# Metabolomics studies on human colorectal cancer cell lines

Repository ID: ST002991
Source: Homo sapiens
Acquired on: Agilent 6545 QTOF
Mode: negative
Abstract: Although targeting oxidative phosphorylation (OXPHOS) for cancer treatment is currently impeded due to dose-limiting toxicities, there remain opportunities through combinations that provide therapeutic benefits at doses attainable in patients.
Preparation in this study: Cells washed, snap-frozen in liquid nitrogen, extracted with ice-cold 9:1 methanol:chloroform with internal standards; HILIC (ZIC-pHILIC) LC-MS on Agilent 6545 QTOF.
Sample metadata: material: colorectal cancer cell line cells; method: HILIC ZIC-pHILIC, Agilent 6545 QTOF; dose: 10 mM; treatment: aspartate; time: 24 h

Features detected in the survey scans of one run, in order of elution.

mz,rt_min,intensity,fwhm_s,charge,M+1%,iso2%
101.037,19.75,4.3e3,28,-,-,-
182.063,19.75,2.9e3,26,-,-,-
242.068,19.76,2.3e3,5,-,-,-
217.011,19.77,3.6e3,23,-,-,-
562.899,19.77,2.2e3,6,-,-,-
257.004,19.80,4.6e3,21,-,-,-
293.175,19.80,2.7e3,55,-,-,-
217.030,19.81,3.8e3,30,-,-,-
238.979,19.82,3.8e3,22,-,-,-
330.979,19.90,4.2e3,348,-,-,-
244.905,19.90,3.2e3,36,-,-,-
310.876,19.91,2.9e3,37,-,-,-
331.001,19.91,2.2e3,47,-,-,-
78.977,19.92,2.9e3,9,-,-,-
339.926,19.92,2.2e3,24,-,-,-
233.942,19.93,2.7e3,30,-,-,-
313.929,19.93,2.6e3,21,-,-,-
204.930,19.94,3.1e3,62,-,-,-
292.911,19.94,2.7e3,29,-,-,-
259.921,19.94,2.2e3,27,-,-,-
174.971,19.95,4.9e3,4,-,-,-
352.097,19.95,3.4e3,13,-,-,-
292.891,19.97,5.0e3,23,-,-,-
120.053,19.98,4.9e3,17,-,-,-
204.913,19.99,6.3e3,56,-,-,-
482.960,20.00,4.2e3,20,-,-,-
482.984,20.01,2.3e3,12,-,-,-
417.096,20.02,4.9e3,5,-,-,-
306.097,20.03,2.3e3,16,-,-,-
352.098,20.08,3.0e3,8,1,38,-
603.986,20.08,2.4e3,21,-,-,-
337.926,20.09,3.8e3,66,-,-,-
382.817,20.09,2.8e3,47,-,-,-
366.843,20.09,2.4e3,22,-,-,-
560.899,20.10,4.9e3,3,-,-,-
417.095,20.12,4.1e3,34,1,29,-
156.959,20.12,3.5e3,30,-,-,-
135.971,20.15,3.0e3,46,-,-,-
257.924,20.17,2.1e3,16,-,-,-
326.851,20.18,3.8e3,42,-,-,-
166.054,20.21,2.5e3,70,-,-,-
138.956,20.23,3.9e3,97,-,-,-
260.900,20.26,2.7e3,20,-,-,-
394.998,20.26,2.6e3,58,-,-,-
435.080,20.26,2.3e3,3,-,-,-
260.879,20.27,4.9e3,57,-,-,-
120.053,20.29,5.1e3,49,-,-,-
560.899,20.30,4.4e3,17,-,-,-
442.017,20.30,3.0e3,20,-,-,-
352.097,20.30,2.9e3,9,-,-,-
342.825,20.33,5.2e3,99,-,-,-
242.961,20.34,4.5e3,290,-,-,-
1047.905,20.34,2.8e3,197,1,35,-
96.990,20.38,5.1e3,6,-,-,-
342.847,20.38,3.0e3,61,-,-,-
138.942,20.39,7.3e3,131,-,-,-
220.887,20.41,9.3e3,97,-,-,-
220.905,20.41,4.8e3,95,-,-,-
174.957,20.44,4.9e3,18,-,-,-
174.971,20.44,3.2e3,28,-,-,-
245.918,20.44,2.3e3,123,-,-,-
292.828,20.45,2.8e3,51,-,-,-
352.098,20.51,2.4e3,17,-,-,-
276.854,20.53,5.9e3,75,-,-,-
464.762,20.54,2.6e3,47,-,-,-
398.791,20.57,3.4e3,80,-,-,-
160.965,20.59,7.6e3,63,-,-,-
276.874,20.60,3.4e3,32,-,-,-
344.978,20.60,3.3e3,254,-,-,-
480.736,20.60,3.0e3,78,-,-,-
358.799,20.61,4.9e3,74,-,-,-
414.766,20.61,2.8e3,53,-,-,-
85.041,20.63,8.8e3,21,-,-,-
116.973,20.64,4.9e3,77,-,-,-
173.025,20.65,5.0e3,26,-,-,-
173.008,20.66,1.0e4,24,1,13,-
374.773,20.66,2.2e3,42,-,-,-
129.034,20.68,8.2e3,21,-,-,-
358.821,20.68,2.5e3,48,-,-,-
193.024,20.71,2.8e3,20,-,-,-
192.023,20.74,9.2e3,20,-,-,-
154.915,20.75,4.6e3,76,-,-,-
87.021,20.75,4.5e3,19,-,-,-
417.095,20.75,3.5e3,11,-,-,-
147.030,20.75,2.8e3,17,-,-,-
560.900,20.79,3.4e3,11,-,-,-
414.771,20.79,2.6e3,4,-,-,-
111.022,20.80,1.1e4,20,1,11,-
87.009,20.81,8.3e3,20,-,-,-
204.932,20.81,2.2e3,7,-,-,-
255.233,20.82,2.5e3,44,-,-,-
331.002,20.82,2.5e3,25,-,-,-
72.981,20.82,2.4e3,85,-,-,-
236.861,20.83,7.7e3,66,-,-,-
89.000,20.83,2.6e3,57,-,-,-
469.944,20.85,2.7e3,373,-,-,-
192.039,20.86,4.7e3,23,-,-,-
352.098,20.86,3.2e3,34,-,-,-
96.960,20.89,1.1e4,23,-,-,-
156.960,20.89,2.2e3,9,-,-,-
